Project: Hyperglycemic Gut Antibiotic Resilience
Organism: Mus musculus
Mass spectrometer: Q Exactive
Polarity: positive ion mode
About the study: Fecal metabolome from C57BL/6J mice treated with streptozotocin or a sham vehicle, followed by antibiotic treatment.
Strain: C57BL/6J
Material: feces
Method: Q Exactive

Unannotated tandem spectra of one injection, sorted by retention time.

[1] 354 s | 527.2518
mz | 279.226 | 97.027 | 98.982 | 81.068 | 95.084 | 115.037 | 297.237 | 67.053 | 109.099 | 133.047 | 261.216 | 93.068 | 69.069 | 57.033 | 79.053 | 55.017 | 121.099 | 69.032 | 55.053 | 85.027 | 107.083 | 135.114
int | 1000 | 698 | 619 | 570 | 495 | 452 | 452 | 426 | 340 | 274 | 210 | 204 | 195 | 176 | 167 | 153 | 151 | 140 | 128 | 127 | 123 | 110

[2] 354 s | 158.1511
mz | 158.151 | 102.089 | 57.069 | 70.064 | 64.046 | 66.938
int | 1000 | 493 | 189 | 21 | 17 | 17

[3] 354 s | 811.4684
mz | 205.067 | 85.027 | 127.037 | 109.026 | 97.027 | 187.057 | 69.032 | 457.359 | 439.347 | 95.084 | 81.032 | 107.084 | 133.099 | 421.338 | 145.047 | 169.047 | 81.068 | 121.099 | 119.083 | 159.114 | 149.130 | 109.099
int | 1000 | 944 | 877 | 696 | 561 | 521 | 514 | 478 | 469 | 435 | 401 | 278 | 248 | 242 | 202 | 184 | 181 | 176 | 176 | 176 | 168 | 167

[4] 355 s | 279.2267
mz | 219.053 | 201.042 | 173.048 | 67.053 | 81.068 | 95.084 | 279.226 | 171.033 | 109.099 | 93.068 | 149.021 | 95.047 | 79.053 | 183.033 | 123.114
int | 1000 | 470 | 121 | 99 | 99 | 82 | 61 | 37 | 34 | 30 | 27 | 25 | 25 | 24 | 20

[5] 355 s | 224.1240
mz | 224.124 | 93.068 | 165.051 | 121.063 | 79.053 | 91.052 | 58.064 | 60.080 | 119.047 | 95.047 | 113.962 | 103.052 | 105.043 | 77.037 | 114.946 | 159.965 | 53.038 | 177.952
int | 1000 | 657 | 339 | 219 | 213 | 207 | 155 | 86 | 61 | 51 | 40 | 28 | 22 | 21 | 17 | 17 | 16 | 14

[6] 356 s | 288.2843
mz | 288.284 | 106.084 | 57.069 | 88.074 | 71.084 | 70.064 | 85.100 | 102.089 | 241.740
int | 1000 | 265 | 192 | 189 | 127 | 125 | 58 | 12 | 5

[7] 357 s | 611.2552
mz | 478.253 | 126.020 | 514.273 | 335.231 | 460.243 | 496.265 | 317.221 | 208.060 | 531.298 | 209.128 | 157.098 | 235.143 | 253.152 | 105.068 | 199.144 | 227.138 | 353.239 | 211.144 | 143.083 | 119.083 | 171.114 | 95.084
int | 1000 | 731 | 593 | 482 | 324 | 270 | 207 | 201 | 151 | 151 | 138 | 132 | 125 | 123 | 119 | 118 | 113 | 107 | 101 | 88 | 84 | 83

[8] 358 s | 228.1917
mz | 95.084 | 81.068 | 109.099 | 67.053 | 55.053 | 175.145 | 83.084 | 97.099 | 119.973 | 193.155 | 69.069 | 118.965 | 119.083 | 93.068 | 133.099 | 163.962 | 211.165 | 79.053 | 111.078 | 228.192 | 57.069 | 107.084
int | 1000 | 518 | 508 | 503 | 429 | 403 | 358 | 195 | 195 | 180 | 172 | 140 | 134 | 124 | 118 | 117 | 94 | 93 | 93 | 87 | 87 | 75

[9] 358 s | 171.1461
mz | 72.043 | 171.146 | 89.069 | 83.084 | 55.053 | 156.090 | 51.896
int | 1000 | 947 | 833 | 257 | 224 | 65 | 31

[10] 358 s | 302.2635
mz | 302.263 | 73.027 | 256.259 | 88.074 | 57.069 | 230.243 | 81.068 | 165.161 | 70.064 | 243.166 | 67.053 | 189.160 | 95.084 | 69.069 | 109.099 | 207.171 | 102.089 | 212.233 | 133.098 | 177.176 | 71.084 | 90.894
int | 1000 | 287 | 204 | 177 | 136 | 120 | 98 | 97 | 93 | 82 | 81 | 76 | 63 | 57 | 43 | 40 | 40 | 36 | 34 | 34 | 33 | 33

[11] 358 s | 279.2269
mz | 219.053 | 201.042 | 173.048 | 81.068 | 67.053 | 95.084 | 279.226 | 149.021 | 109.099 | 95.047 | 171.032 | 93.068 | 183.032 | 79.053 | 69.069 | 121.099
int | 1000 | 491 | 146 | 112 | 104 | 103 | 54 | 43 | 38 | 33 | 33 | 27 | 24 | 23 | 22 | 21

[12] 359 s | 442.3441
mz | 85.027 | 442.344 | 60.080 | 69.069 | 55.053 | 95.084 | 144.099 | 81.068 | 83.084 | 67.053 | 109.099 | 57.033 | 97.099 | 98.982 | 79.053 | 93.068
int | 1000 | 757 | 129 | 71 | 59 | 57 | 53 | 52 | 50 | 36 | 33 | 32 | 25 | 23 | 22 | 20
